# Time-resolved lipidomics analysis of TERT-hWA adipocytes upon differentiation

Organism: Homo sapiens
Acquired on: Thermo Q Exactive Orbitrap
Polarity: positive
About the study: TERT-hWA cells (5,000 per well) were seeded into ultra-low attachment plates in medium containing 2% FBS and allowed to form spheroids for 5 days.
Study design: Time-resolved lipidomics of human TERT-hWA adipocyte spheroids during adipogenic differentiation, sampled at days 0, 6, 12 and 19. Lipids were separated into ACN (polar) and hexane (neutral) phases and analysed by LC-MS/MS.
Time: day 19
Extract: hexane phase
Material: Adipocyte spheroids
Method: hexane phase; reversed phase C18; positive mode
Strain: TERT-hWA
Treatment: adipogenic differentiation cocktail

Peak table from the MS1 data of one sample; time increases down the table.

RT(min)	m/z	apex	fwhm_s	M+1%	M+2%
29.30	300.2021	1.3e5	807	-	-
29.30	557.4460	7.5e4	689	-	-
29.30	320.3162	7.0e4	716	-	-
29.30	277.1782	6.2e4	328	-	-
29.30	258.1704	5.6e4	72	-	-
29.30	295.2632	5.0e4	64	-	-
29.30	361.8563	4.8e4	74	-	-
29.30	279.1944	4.3e4	56	-	-
29.30	601.4721	4.1e4	48	-	-
29.39	315.1498	5.9e4	325	-	-
29.39	287.1474	4.0e4	26	-	-
29.43	322.1866	5.3e4	135	-	-
29.43	268.1992	5.3e4	238	-	-
29.43	626.8448	4.8e4	24	-	-
29.48	255.2321	1.6e5	1067	-	-
29.48	338.2691	1.2e5	649	-	-
29.48	295.2269	1.0e5	734	-	-
29.48	429.3194	4.8e4	37	-	-
29.48	493.4450	4.7e4	82	-	-
29.48	285.1690	4.1e4	24	-	-
29.52	334.8373	6.8e4	482	-	-
29.52	290.9526	4.2e4	32	-	-
29.52	290.1601	4.0e4	13	-	-
29.57	335.2214	1.1e5	737	-	-
29.57	288.2254	9.4e4	463	-	-
29.57	332.0059	7.6e4	638	-	-
29.57	498.4006	5.4e4	77	-	-
29.65	658.5107	1.0e5	791	-	-
29.65	319.2845	6.3e4	447	-	-
29.65	504.8501	5.9e4	74	-	-
29.65	379.2529	4.6e4	32	-	-
29.65	341.2671	4.5e4	16	-	-
29.70	386.1517	9.1e4	1430	-	-
29.70	672.5262	4.8e4	26	-	-
29.70	356.3890	4.6e4	16	-	-
29.70	293.8688	4.6e4	27	-	-
29.70	430.3898	4.4e4	24	-	-
29.74	458.8442	5.1e4	74	-	-
29.79	524.8346	7.3e4	309	-	-
29.79	317.1362	5.2e4	61	-	-
29.79	832.2418	4.2e4	66	-	-
29.83	592.8213	5.7e4	19	-	-
29.83	402.3582	5.3e4	74	-	-
29.83	295.2633	5.3e4	77	-	-
29.88	295.1156	5.4e4	349	-	-
29.88	271.1896	5.2e4	109	-	-
29.88	604.7907	4.7e4	29	-	-
29.88	456.2302	4.5e4	34	-	-
29.88	464.2927	4.3e4	16	-	-
29.92	497.3980	6.5e4	386	-	-
29.96	614.4844	1.7e5	793	-	-
30.01	363.2312	5.0e4	40	-	-
30.05	563.3706	7.0e4	659	-	-
30.05	320.2435	6.0e4	344	-	-
30.05	291.1941	4.1e4	27	-	-
30.10	552.1976	1.0e5	734	-	-
30.10	555.4664	7.9e4	495	-	-
30.10	265.1420	7.3e4	641	-	-
30.10	462.1472	6.9e4	172	-	-
30.10	363.3110	5.3e4	114	-	-
30.10	309.1678	5.2e4	117	-	-
30.10	761.2208	4.8e4	45	-	-
30.10	252.0508	4.6e4	56	-	-
30.10	368.4255	4.4e4	27	-	-
30.14	497.4250	7.6e4	716	-	-
30.14	257.1749	5.6e4	88	-	-
30.14	601.4721	4.4e4	72	-	-
30.18	384.3475	4.8e4	29	-	-
30.18	485.3600	4.3e4	69	-	-
30.18	751.5625	4.3e4	16	-	-
30.23	362.7594	5.5e4	29	-	-
30.23	555.1776	4.5e4	21	-	-
30.27	483.8657	4.7e4	27	-	-
30.27	258.2068	3.8e4	19	-	-
30.32	556.4427	2.0e5	1129	-	-
30.32	332.9994	8.0e4	641	-	-
30.32	480.1585	6.5e4	589	-	-
30.32	323.1469	5.9e4	479	-	-
30.32	317.1942	4.9e4	34	-	-
30.32	590.5521	4.3e4	19	-	-
30.32	328.2485	4.3e4	19	-	-
30.32	281.2108	4.2e4	74	-	-
30.32	325.2925	4.2e4	27	-	-
30.32	257.2114	4.1e4	21	-	-
30.32	290.9526	3.7e4	24	-	-
30.36	454.2934	4.9e4	80	-	-
30.41	369.1890	4.7e4	16	-	-
30.41	266.8500	4.5e4	37	-	-
30.41	345.8977	4.1e4	11	-	-
30.45	364.2334	4.4e4	19	-	-
30.49	278.2693	4.8e4	108	-	-
30.54	306.3006	1.8e5	734	-	-
30.54	356.3889	4.6e4	82	-	-
30.58	256.0797	4.4e4	19	-	-
30.58	343.1735	4.3e4	69	-	-
30.63	468.8156	8.8e4	649	-	-
30.63	339.1418	6.3e4	346	-	-
30.63	378.2128	5.9e4	113	-	-
30.63	477.9059	5.2e4	21	-	-
30.63	300.2170	5.0e4	45	-	-
